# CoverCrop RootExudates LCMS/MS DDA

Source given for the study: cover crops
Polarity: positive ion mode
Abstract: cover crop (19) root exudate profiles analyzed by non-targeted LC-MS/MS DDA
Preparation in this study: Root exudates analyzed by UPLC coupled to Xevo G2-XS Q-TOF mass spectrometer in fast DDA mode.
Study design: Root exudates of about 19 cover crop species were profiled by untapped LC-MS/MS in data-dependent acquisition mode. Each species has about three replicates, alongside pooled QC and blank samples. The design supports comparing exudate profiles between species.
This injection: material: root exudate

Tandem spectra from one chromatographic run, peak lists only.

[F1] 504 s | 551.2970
m/z	I(rel)
121.069	1.00
133.091	0.75
247.099	0.40
163.085	0.36
403.207	0.34
105.066	0.33
533.304	0.32
395.242	0.32
373.219	0.31
269.167	0.31

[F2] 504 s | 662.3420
m/z	I(rel)
265.106	1.00
627.202	0.77
471.165	0.68
215.093	0.42
467.290	0.42
265.120	0.42
239.174	0.41
207.072	0.40
381.174	0.39
207.062	0.38

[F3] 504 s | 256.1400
m/z	I(rel)
200.111	1.00
214.126	0.87
226.121	0.47
223.134	0.41
226.132	0.27
238.160	0.24
227.143	0.21
133.011	0.20
119.083	0.19
128.038	0.16

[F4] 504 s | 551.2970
m/z	I(rel)
105.070	1.00
121.066	0.92
133.088	0.87
533.349	0.62
165.101	0.57
212.116	0.50
147.085	0.44
133.093	0.42
209.118	0.40
509.215	0.40

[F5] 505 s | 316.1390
m/z	I(rel)
299.203	1.00
213.128	0.26
212.119	0.15
280.183	0.14
213.120	0.12
214.102	0.10
213.143	0.09
167.087	0.07
193.111	0.06
298.188	0.06

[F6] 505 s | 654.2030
m/z	I(rel)
207.066	1.00
265.108	0.57
619.183	0.38
413.122	0.25
471.167	0.25
149.022	0.12
561.141	0.10
620.187	0.09
619.160	0.09
266.106	0.07

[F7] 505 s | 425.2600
m/z	I(rel)
215.090	1.00
343.138	0.32
384.321	0.12
344.132	0.08
216.100	0.06
324.308	0.06
384.348	0.06
343.120	0.06
217.113	0.05
127.042	0.05

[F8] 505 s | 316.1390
m/z	I(rel)
299.202	1.00
213.134	0.17
213.122	0.12
218.084	0.10
133.100	0.09
155.094	0.07
299.224	0.07
281.189	0.06
228.112	0.06
135.082	0.05

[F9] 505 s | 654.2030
m/z	I(rel)
207.065	1.00
265.107	0.65
619.182	0.46
471.164	0.23
149.025	0.23
413.115	0.17
413.129	0.15
620.176	0.10
620.201	0.09
472.167	0.08

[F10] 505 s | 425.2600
m/z	I(rel)
343.134	1.00
215.085	0.82
215.096	0.79
344.133	0.16
217.109	0.16
215.107	0.16
172.179	0.13
384.329	0.11
100.111	0.10
384.206	0.10

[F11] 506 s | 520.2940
m/z	I(rel)
338.310	1.00
243.128	0.90
435.289	0.79
211.112	0.67
336.169	0.64
433.287	0.56
393.012	0.55
338.295	0.49
461.279	0.48
168.111	0.44

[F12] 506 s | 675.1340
m/z	I(rel)
367.120	1.00
534.089	0.92
245.024	0.88
329.166	0.88
576.056	0.71
371.127	0.68
372.136	0.68
370.142	0.67
549.334	0.67
149.033	0.58

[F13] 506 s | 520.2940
m/z	I(rel)
338.310	1.00
211.116	0.83
168.093	0.72
225.096	0.61
421.255	0.50
480.270	0.49
211.110	0.47
435.275	0.36
270.154	0.35
503.335	0.34

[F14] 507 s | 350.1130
m/z	I(rel)
216.112	1.00
215.108	0.31
201.087	0.12
217.116	0.09
231.143	0.06
135.038	0.04
200.086	0.04
108.043	0.03
189.103	0.03
107.041	0.03

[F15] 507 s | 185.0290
m/z	I(rel)
128.062	1.00
129.070	0.33
127.054	0.21
157.066	0.18
131.047	0.06
127.062	0.06
141.071	0.04
158.068	0.02
143.086	0.02

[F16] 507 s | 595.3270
m/z	I(rel)
121.066	1.00
105.072	0.35
89.060	0.30
133.087	0.23
177.117	0.21
165.092	0.20
298.214	0.15
269.158	0.14
105.067	0.14
131.087	0.13

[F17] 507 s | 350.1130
m/z	I(rel)
216.111	1.00
215.109	0.31
201.089	0.13
217.115	0.07
69.072	0.04
200.085	0.03
135.046	0.03
107.043	0.03
203.145	0.03
231.141	0.02

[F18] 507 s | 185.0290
m/z	I(rel)
128.062	1.00
129.069	0.29
127.054	0.23
157.065	0.15
131.048	0.07
141.070	0.06
157.075	0.06
142.074	0.04
139.056	0.02
169.063	0.02

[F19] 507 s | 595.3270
m/z	I(rel)
121.066	1.00
105.071	0.74
133.088	0.48
269.152	0.31
89.058	0.28
133.081	0.27
595.324	0.23
121.075	0.20
89.065	0.19
147.081	0.18

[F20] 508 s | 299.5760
m/z	I(rel)
213.128	1.00
211.113	0.33
267.188	0.31
214.133	0.21
195.119	0.20
197.100	0.13
187.111	0.10
197.130	0.10
199.115	0.09
225.127	0.09

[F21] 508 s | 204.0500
m/z	I(rel)
164.061	1.00
176.065	0.20
163.053	0.13
177.072	0.11
163.060	0.11
202.073	0.05
167.075	0.04

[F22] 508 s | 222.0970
m/z	I(rel)
207.106	1.00
206.099	0.50
220.119	0.14
181.087	0.13
180.082	0.12
208.109	0.11
165.078	0.10
205.090	0.09
194.108	0.09
181.069	0.07

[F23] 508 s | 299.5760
m/z	I(rel)
213.128	1.00
267.187	0.27
211.112	0.19
214.130	0.18
225.127	0.13
213.142	0.13
197.133	0.11
195.117	0.11
271.194	0.11
265.179	0.11

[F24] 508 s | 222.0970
m/z	I(rel)
207.104	1.00
206.097	0.30
194.100	0.16
180.080	0.16
208.111	0.11
207.083	0.09
195.082	0.07
179.080	0.07
205.102	0.06
208.088	0.06

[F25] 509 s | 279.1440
m/z	I(rel)
201.047	1.00
237.127	0.10
235.111	0.08
202.053	0.08
264.149	0.07
236.115	0.07
222.108	0.06
236.127	0.06
250.144	0.06
250.132	0.05

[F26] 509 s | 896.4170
m/z	I(rel)
155.071	1.00
431.192	0.86
241.108	0.85
345.157	0.67
517.230	0.58
327.143	0.48
449.204	0.40
603.261	0.32
259.113	0.32
259.124	0.31

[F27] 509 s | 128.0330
m/z	I(rel)
102.048	1.00
126.047	0.15
78.048	0.09
77.046	0.05
100.020	0.05
76.030	0.04
78.052	0.03
103.048	0.03
98.063	0.03
77.024	0.02

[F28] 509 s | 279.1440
m/z	I(rel)
201.047	1.00
235.114	0.11
237.126	0.10
236.121	0.10
202.051	0.10
250.134	0.09
223.112	0.08
221.098	0.07
264.151	0.06
237.137	0.05

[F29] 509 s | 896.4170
m/z	I(rel)
155.071	1.00
431.197	0.81
241.110	0.80
345.151	0.70
259.116	0.60
327.144	0.46
517.232	0.46
431.181	0.42
449.203	0.32
603.267	0.32

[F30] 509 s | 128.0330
m/z	I(rel)
102.048	1.00
78.050	0.14
126.051	0.14
77.038	0.12
126.045	0.09
103.048	0.06
76.035	0.05
76.027	0.03

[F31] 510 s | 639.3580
m/z	I(rel)
599.260	1.00
121.064	0.85
311.126	0.77
133.086	0.46
105.070	0.36
89.061	0.35
599.281	0.35
269.153	0.26
147.079	0.21
131.087	0.19

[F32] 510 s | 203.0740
m/z	I(rel)
91.056	1.00
203.077	0.86
142.085	0.78
163.055	0.76
129.072	0.69
119.083	0.59
145.064	0.56
131.082	0.49
175.117	0.41
105.073	0.40

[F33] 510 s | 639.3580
m/z	I(rel)
599.263	1.00
311.128	0.81
121.065	0.32
105.072	0.25
133.088	0.25
269.151	0.25
639.361	0.16
147.085	0.08
121.072	0.08
149.099	0.08

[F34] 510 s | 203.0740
m/z	I(rel)
142.081	1.00
129.067	0.78
91.056	0.76
119.090	0.61
141.073	0.60
131.085	0.46
128.066	0.40
105.069	0.36
117.068	0.32
160.085	0.31

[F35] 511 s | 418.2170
m/z	I(rel)
203.108	1.00
263.129	0.65
277.145	0.62
235.134	0.34
249.149	0.24
231.102	0.19
175.109	0.15
281.178	0.10
278.150	0.10
147.120	0.09

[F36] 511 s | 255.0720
m/z	I(rel)
195.086	1.00
214.129	0.87
210.107	0.82
166.079	0.73
191.090	0.54
226.123	0.45
200.115	0.41
153.073	0.38
167.091	0.36
107.099	0.35

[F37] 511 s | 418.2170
m/z	I(rel)
203.108	1.00
263.128	0.66
277.144	0.52
235.134	0.33
249.150	0.26
231.104	0.26
175.112	0.22
278.149	0.11
204.112	0.10
264.134	0.09

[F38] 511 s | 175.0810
m/z	I(rel)
119.088	1.00
91.056	0.92
105.071	0.70
160.089	0.51
145.063	0.39
159.086	0.38
115.060	0.35
77.039	0.34
128.066	0.33
142.079	0.31

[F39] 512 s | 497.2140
m/z	I(rel)
210.087	1.00
309.133	0.25
311.148	0.20
110.037	0.18
211.091	0.14
123.043	0.12
110.031	0.11
397.186	0.10
260.133	0.07
350.851	0.04

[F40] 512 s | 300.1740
m/z	I(rel)
214.134	1.00
213.124	0.60
212.112	0.40
205.086	0.40
241.239	0.37
198.139	0.31
230.127	0.29
171.122	0.25
265.161	0.25
159.118	0.23

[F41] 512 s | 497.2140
m/z	I(rel)
210.085	1.00
110.035	0.29
210.094	0.25
211.093	0.13
309.126	0.10
311.151	0.09
123.041	0.08
272.195	0.06
461.216	0.06
211.082	0.06

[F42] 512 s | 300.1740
m/z	I(rel)
197.102	1.00
169.102	0.86
205.095	0.63
196.127	0.60
211.115	0.60
155.081	0.55
171.120	0.54
184.128	0.53
183.116	0.51
157.113	0.50

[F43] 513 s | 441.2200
m/z	I(rel)
105.071	1.00
329.071	0.37
329.090	0.24
167.083	0.23
287.135	0.16
272.841	0.14
359.143	0.12
173.082	0.11
147.085	0.10
281.157	0.10

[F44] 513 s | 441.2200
m/z	I(rel)
105.069	1.00
173.078	0.18
329.076	0.17
401.171	0.14
330.088	0.14
329.065	0.13
295.179	0.13
133.089	0.13
423.292	0.13
213.154	0.12

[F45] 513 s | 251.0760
m/z	I(rel)
135.043	1.00
180.100	0.30
143.046	0.27
91.052	0.22
107.051	0.22
166.077	0.20
192.102	0.13
165.080	0.13
222.124	0.12
91.064	0.12

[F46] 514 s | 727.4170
m/z	I(rel)
133.087	1.00
121.066	0.58
89.059	0.36
269.158	0.29
87.046	0.20
687.528	0.19
131.087	0.17
177.116	0.15
225.132	0.15
105.071	0.12

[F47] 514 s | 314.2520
m/z	I(rel)
105.039	1.00
134.110	0.80
205.093	0.58
241.125	0.57
108.084	0.55
196.122	0.52
91.052	0.46
172.119	0.45
181.105	0.43
186.131	0.43

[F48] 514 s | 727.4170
m/z	I(rel)
133.087	1.00
89.062	0.45
121.067	0.42
105.068	0.27
177.110	0.23
269.160	0.20
251.144	0.14
177.119	0.13
121.061	0.12
131.085	0.12

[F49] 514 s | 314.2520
m/z	I(rel)
132.087	1.00
211.118	0.79
287.072	0.77
211.130	0.71
107.076	0.65
223.114	0.65
229.183	0.61
198.073	0.55
198.109	0.54
154.082	0.53

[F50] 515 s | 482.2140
m/z	I(rel)
441.204	1.00
284.163	0.77
401.176	0.70
105.071	0.47
426.236	0.46
358.284	0.40
400.167	0.39
133.097	0.39
482.214	0.37
304.235	0.35

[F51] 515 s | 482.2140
m/z	I(rel)
445.299	1.00
105.069	0.87
451.244	0.86
325.140	0.84
105.074	0.73
401.184	0.73
149.073	0.66
89.064	0.64
337.156	0.60
464.293	0.60

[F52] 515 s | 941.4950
m/z	I(rel)
941.489	1.00
603.672	0.02
479.894	0.01
900.472	0.01
896.348	0.01
642.367	0.01
431.099	0.01
719.410	0.01
511.246	0.01
297.184	0.01

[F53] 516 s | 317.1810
m/z	I(rel)
299.203	1.00
271.206	0.69
161.062	0.58
123.117	0.42
145.103	0.38
300.207	0.34
213.135	0.30
179.071	0.27
213.122	0.22
218.115	0.20

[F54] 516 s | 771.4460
m/z	I(rel)
133.090	1.00
269.156	0.67
133.082	0.39
121.066	0.38
177.115	0.24
89.059	0.22
105.072	0.21
131.070	0.14
87.046	0.11
175.098	0.10

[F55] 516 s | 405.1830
m/z	I(rel)
365.221	1.00
105.071	0.22
383.193	0.14
121.066	0.06
189.044	0.05
364.195	0.05
240.113	0.05
174.073	0.05
383.693	0.04
218.100	0.04

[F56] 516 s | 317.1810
m/z	I(rel)
299.200	1.00
218.120	0.39
213.128	0.38
271.206	0.37
145.100	0.29
195.120	0.22
243.212	0.20
189.125	0.18
159.117	0.16
147.118	0.16

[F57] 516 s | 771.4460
m/z	I(rel)
133.086	1.00
177.111	0.77
269.157	0.65
133.094	0.62
89.061	0.59
121.066	0.59
105.070	0.45
131.072	0.36
147.081	0.25
771.438	0.18

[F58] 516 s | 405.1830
m/z	I(rel)
365.223	1.00
105.069	0.21
383.189	0.07
293.156	0.06
277.096	0.06
383.201	0.06
105.075	0.05
106.073	0.05
383.697	0.05
233.079	0.04

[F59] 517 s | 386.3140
m/z	I(rel)
245.225	1.00
142.125	0.98
304.270	0.57
149.129	0.49
345.135	0.26
304.254	0.25
305.273	0.25
246.237	0.24
286.262	0.23
121.106	0.23

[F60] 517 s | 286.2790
m/z	I(rel)
268.305	1.00
199.152	0.45
269.307	0.42
133.105	0.37
157.100	0.36
109.103	0.35
119.084	0.29
185.129	0.26
198.143	0.25
269.232	0.25

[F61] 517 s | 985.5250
m/z	I(rel)
985.512	1.00
985.536	0.47
507.294	0.05
958.598	0.05
971.552	0.05
685.911	0.04
513.392	0.04
665.304	0.03
864.695	0.03
836.429	0.03

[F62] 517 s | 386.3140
m/z	I(rel)
142.127	1.00
245.230	0.76
149.136	0.57
347.167	0.39
121.103	0.37
304.268	0.34
112.108	0.23
137.133	0.22
269.230	0.21
305.262	0.21

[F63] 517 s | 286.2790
m/z	I(rel)
268.303	1.00
171.126	0.51
269.299	0.31
119.084	0.29
147.115	0.26
183.121	0.22
91.058	0.22
131.089	0.22
272.255	0.18
169.103	0.17

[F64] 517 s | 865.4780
m/z	I(rel)
865.476	1.00
770.223	0.05
839.924	0.04
532.252	0.04
706.307	0.03
716.845	0.03
825.444	0.03
411.067	0.03
763.279	0.03
847.478	0.03

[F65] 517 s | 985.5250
m/z	I(rel)
343.132	1.00
689.385	0.91
905.516	0.61
664.274	0.60
749.437	0.54
351.209	0.49
485.724	0.46
733.735	0.46
904.183	0.46
766.827	0.43

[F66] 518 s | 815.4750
m/z	I(rel)
133.090	1.00
177.112	0.89
89.061	0.68
133.084	0.58
269.155	0.55
131.069	0.40
121.066	0.39
105.074	0.25
87.044	0.23
121.074	0.23

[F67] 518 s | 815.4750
m/z	I(rel)
133.089	1.00
177.116	0.77
269.163	0.41
89.059	0.39
105.070	0.34
121.065	0.24
269.149	0.24
221.137	0.21
133.081	0.18
131.086	0.17

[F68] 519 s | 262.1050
m/z	I(rel)
247.112	1.00
248.115	0.15
219.122	0.06
221.092	0.04
91.058	0.03
205.100	0.03
232.088	0.03
189.089	0.02
235.114	0.02
139.062	0.02

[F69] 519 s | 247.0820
m/z	I(rel)
232.089	1.00
233.099	0.83
219.115	0.51
203.086	0.49
232.101	0.35
204.089	0.34
204.099	0.32
124.086	0.30
91.057	0.27
124.095	0.26

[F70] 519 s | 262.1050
m/z	I(rel)
247.114	1.00
248.116	0.07
219.124	0.07
119.093	0.05
221.104	0.05
234.102	0.05
233.093	0.04
79.059	0.04
246.102	0.04
245.133	0.03

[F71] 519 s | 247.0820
m/z	I(rel)
232.085	1.00
233.094	1.00
204.093	0.80
189.073	0.72
232.095	0.58
219.117	0.57
203.083	0.52
219.127	0.48
232.124	0.48
124.092	0.41

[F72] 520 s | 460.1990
m/z	I(rel)
337.116	1.00
338.120	0.15
355.127	0.04
105.076	0.04

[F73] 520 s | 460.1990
m/z	I(rel)
337.116	1.00
338.119	0.15
355.124	0.06
105.070	0.03
177.120	0.02

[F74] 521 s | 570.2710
m/z	I(rel)
133.091	1.00
548.269	0.90
105.068	0.35
328.354	0.32
363.870	0.30
548.781	0.30
146.102	0.30
195.109	0.29
211.116	0.28
225.129	0.28

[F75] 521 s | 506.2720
m/z	I(rel)
365.197	1.00
305.176	0.95
333.169	0.34
337.210	0.22
273.156	0.17
369.230	0.14
337.194	0.14
333.189	0.13
277.179	0.10
338.212	0.10

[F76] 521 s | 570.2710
m/z	I(rel)
105.071	1.00
133.086	0.94
225.132	0.49
177.111	0.34
105.078	0.30
491.821	0.29
269.155	0.24
262.155	0.22
80.053	0.18
102.070	0.17

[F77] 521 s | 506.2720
m/z	I(rel)
365.197	1.00
305.177	0.82
337.201	0.31
333.168	0.28
366.205	0.25
273.150	0.14
306.181	0.12
277.177	0.12
369.229	0.10
245.157	0.10

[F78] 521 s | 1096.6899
m/z	I(rel)
1096.677	1.00
529.339	0.12
1080.641	0.11
1079.644	0.10
753.620	0.09
177.115	0.08
133.085	0.08
666.350	0.06
713.313	0.06
815.541	0.05

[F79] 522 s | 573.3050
m/z	I(rel)
105.071	1.00
226.121	0.62
461.151	0.27
133.085	0.25
248.135	0.22
147.082	0.20
89.060	0.20
225.126	0.14
224.246	0.13
270.144	0.12

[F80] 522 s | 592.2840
m/z	I(rel)
278.198	1.00
89.063	0.38
105.066	0.37
105.080	0.37
105.073	0.34
269.148	0.26
131.069	0.24
295.182	0.23
229.159	0.21
554.089	0.21

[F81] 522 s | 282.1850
m/z	I(rel)
212.119	1.00
181.102	0.54
211.112	0.44
199.112	0.44
195.115	0.39
251.089	0.27
209.132	0.25
171.118	0.23
250.136	0.23
220.134	0.23

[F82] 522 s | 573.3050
m/z	I(rel)
105.067	1.00
105.076	0.80
226.118	0.73
248.129	0.50
278.155	0.48
256.136	0.45
204.105	0.45
131.093	0.44
166.087	0.43
270.147	0.42

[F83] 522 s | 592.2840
m/z	I(rel)
133.087	1.00
105.074	0.54
278.191	0.48
311.085	0.44
177.119	0.43
165.089	0.39
269.165	0.33
269.149	0.30
278.208	0.30
121.071	0.30

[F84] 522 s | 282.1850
m/z	I(rel)
212.113	1.00
207.117	0.34
195.119	0.31
223.153	0.28
210.130	0.27
186.106	0.26
211.106	0.23
209.129	0.23
212.127	0.22
227.117	0.21

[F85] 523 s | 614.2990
m/z	I(rel)
592.300	1.00
592.806	0.72
115.075	0.63
606.861	0.40
133.087	0.38
584.309	0.36
89.061	0.30
581.821	0.26
175.138	0.25
177.121	0.24

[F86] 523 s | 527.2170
m/z	I(rel)
504.251	1.00
527.222	0.62
504.753	0.37
505.252	0.26
299.172	0.24
460.234	0.24
233.068	0.23
482.249	0.22
482.229	0.21
438.213	0.19

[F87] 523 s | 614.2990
m/z	I(rel)
105.068	1.00
592.296	0.97
177.106	0.59
115.080	0.45
133.092	0.45
406.751	0.45
155.106	0.38
519.952	0.36
89.063	0.33
519.265	0.31

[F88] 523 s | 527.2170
m/z	I(rel)
504.243	1.00
504.744	0.75
482.741	0.36
527.213	0.35
233.072	0.29
395.190	0.29
416.702	0.27
504.771	0.23
149.103	0.20
460.224	0.19

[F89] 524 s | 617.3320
m/z	I(rel)
505.184	1.00
204.100	0.96
105.068	0.86
144.075	0.67
105.074	0.57
226.119	0.54
292.188	0.36
166.089	0.35
105.081	0.34
131.073	0.34

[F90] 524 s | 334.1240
m/z	I(rel)
236.082	1.00
249.091	0.82
235.074	0.30
102.059	0.28
263.115	0.22
120.095	0.17
179.101	0.16
270.146	0.12
264.104	0.11
279.155	0.11

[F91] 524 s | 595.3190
m/z	I(rel)
595.319	1.00
144.089	0.25
204.103	0.20
188.107	0.20
327.195	0.18
89.060	0.17
278.160	0.17
177.115	0.17
248.130	0.17
133.088	0.16

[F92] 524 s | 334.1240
m/z	I(rel)
249.087	1.00
236.085	0.83
235.074	0.73
236.076	0.36
237.082	0.25
263.103	0.23
249.101	0.20
316.253	0.17
107.085	0.14
149.077	0.14

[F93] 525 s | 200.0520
m/z	I(rel)
185.061	1.00
128.062	0.14
157.067	0.14
186.065	0.10
127.053	0.05
129.066	0.05
131.050	0.05
81.077	0.03
143.086	0.03
184.051	0.03

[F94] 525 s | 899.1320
m/z	I(rel)
461.058	1.00
334.158	0.20
462.062	0.10
548.304	0.04
724.382	0.04
561.726	0.03
751.808	0.03

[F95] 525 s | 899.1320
m/z	I(rel)
461.069	1.00
461.052	0.43
334.152	0.28
749.280	0.24
650.353	0.14
650.371	0.14
462.048	0.12
642.099	0.11
713.276	0.11
600.202	0.10

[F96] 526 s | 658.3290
m/z	I(rel)
658.331	1.00
177.110	0.10
577.301	0.07
292.057	0.05
343.127	0.05
225.135	0.04
105.072	0.04
87.052	0.04
133.089	0.04
345.130	0.04

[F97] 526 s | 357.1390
m/z	I(rel)
188.116	1.00
316.202	0.57
187.108	0.36
187.120	0.18
275.147	0.17
340.171	0.17
270.192	0.12
226.126	0.11
253.096	0.10
189.127	0.10

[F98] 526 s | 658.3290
m/z	I(rel)
343.132	1.00
344.138	0.96
133.085	0.50
192.118	0.39
155.099	0.38
168.111	0.35
636.316	0.30
575.409	0.27
131.074	0.27
617.282	0.25

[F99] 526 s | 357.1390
m/z	I(rel)
188.115	1.00
316.203	0.52
187.110	0.51
317.210	0.37
210.142	0.25
270.191	0.24
211.118	0.19
340.176	0.19
282.289	0.15
95.090	0.14

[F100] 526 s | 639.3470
m/z	I(rel)
635.014	1.00
131.070	0.70
410.825	0.69
523.281	0.67
89.062	0.60
121.109	0.57
343.138	0.50
595.368	0.47
103.041	0.46
247.098	0.45

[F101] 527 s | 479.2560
m/z	I(rel)
371.220	1.00
357.083	0.26
398.113	0.21
372.232	0.11
357.097	0.08
356.110	0.06
438.215	0.06
267.248	0.05
372.219	0.05
417.345	0.05

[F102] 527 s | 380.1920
m/z	I(rel)
253.123	1.00
312.198	0.34
339.183	0.26
152.110	0.09
362.209	0.05
254.122	0.04
237.085	0.04
280.139	0.04
212.115	0.03
338.180	0.03

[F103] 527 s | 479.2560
m/z	I(rel)
371.221	1.00
372.223	0.38
357.086	0.16
398.113	0.16
283.958	0.13
109.075	0.09
220.057	0.07
219.067	0.07
421.238	0.07
455.985	0.07

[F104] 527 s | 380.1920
m/z	I(rel)
253.122	1.00
339.185	0.79
312.200	0.44
254.128	0.22
338.180	0.10
313.197	0.07
340.185	0.04
152.107	0.04
313.215	0.04
211.110	0.04

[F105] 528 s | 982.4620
m/z	I(rel)
982.451	1.00
345.155	0.79
668.339	0.76
327.146	0.71
517.232	0.66
431.190	0.55
155.071	0.53
241.109	0.44
667.330	0.37
603.270	0.28

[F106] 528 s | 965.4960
m/z	I(rel)
965.493	1.00
651.349	0.17
667.331	0.12
652.355	0.09
155.069	0.07
431.195	0.06
668.341	0.05
651.294	0.04
327.145	0.04
259.127	0.03

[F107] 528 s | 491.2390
m/z	I(rel)
297.184	1.00
269.190	0.34
353.144	0.27
309.154	0.21
298.187	0.18
316.156	0.11
354.155	0.09
270.200	0.09
334.672	0.08
334.174	0.07

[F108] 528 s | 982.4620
m/z	I(rel)
982.449	1.00
668.328	0.83
517.228	0.57
345.154	0.51
241.107	0.50
431.190	0.46
668.349	0.43
667.331	0.40
155.078	0.26
449.205	0.24

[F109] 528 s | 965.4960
m/z	I(rel)
965.493	1.00
651.352	0.18
667.334	0.09
652.358	0.08
668.337	0.07
651.318	0.06
345.155	0.05
155.068	0.05
651.295	0.05
327.146	0.04

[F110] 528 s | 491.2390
m/z	I(rel)
297.186	1.00
269.190	0.39
353.145	0.36
309.154	0.18
298.188	0.15
316.158	0.08
334.167	0.07
325.666	0.07
316.666	0.07
298.202	0.05

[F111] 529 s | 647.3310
m/z	I(rel)
491.261	1.00
491.763	0.48
490.755	0.42
490.254	0.30
297.186	0.28
492.262	0.11
337.178	0.07
334.169	0.06
298.190	0.04
335.167	0.03

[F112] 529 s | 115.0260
m/z	I(rel)
89.040	1.00
65.043	0.16
63.022	0.11
90.041	0.06
74.017	0.03
65.037	0.03
75.023	0.02
86.009	0.02
93.935	0.02
90.048	0.02

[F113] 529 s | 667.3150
m/z	I(rel)
667.312	1.00
509.746	0.82
571.350	0.81
606.337	0.74
626.368	0.58
592.970	0.58
133.093	0.51
510.746	0.49
247.149	0.46
278.221	0.44

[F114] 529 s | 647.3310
m/z	I(rel)
491.260	1.00
490.754	0.40
491.760	0.38
490.255	0.36
297.186	0.30
491.776	0.18
492.262	0.14
337.181	0.09
335.162	0.08
334.165	0.05

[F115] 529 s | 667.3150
m/z	I(rel)
636.340	1.00
355.134	0.75
645.812	0.62
644.901	0.58
613.339	0.57
636.323	0.53
644.312	0.50
443.259	0.47
353.148	0.46
636.823	0.41

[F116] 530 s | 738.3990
m/z	I(rel)
738.409	1.00
133.086	0.03
679.354	0.01
177.120	0.01
721.472	0.01
418.310	0.01
209.108	0.01
291.140	0.01
583.757	0.01
582.266	0.01

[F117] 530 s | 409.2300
m/z	I(rel)
368.156	1.00
327.115	0.91
373.257	0.84
309.156	0.65
369.115	0.65
304.183	0.51
328.155	0.48
233.065	0.46
184.091	0.42
391.257	0.40

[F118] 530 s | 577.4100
m/z	I(rel)
464.354	1.00
238.185	0.58
577.407	0.26
196.131	0.23
465.367	0.18
287.210	0.16
239.182	0.14
144.086	0.14
351.262	0.12
211.112	0.12
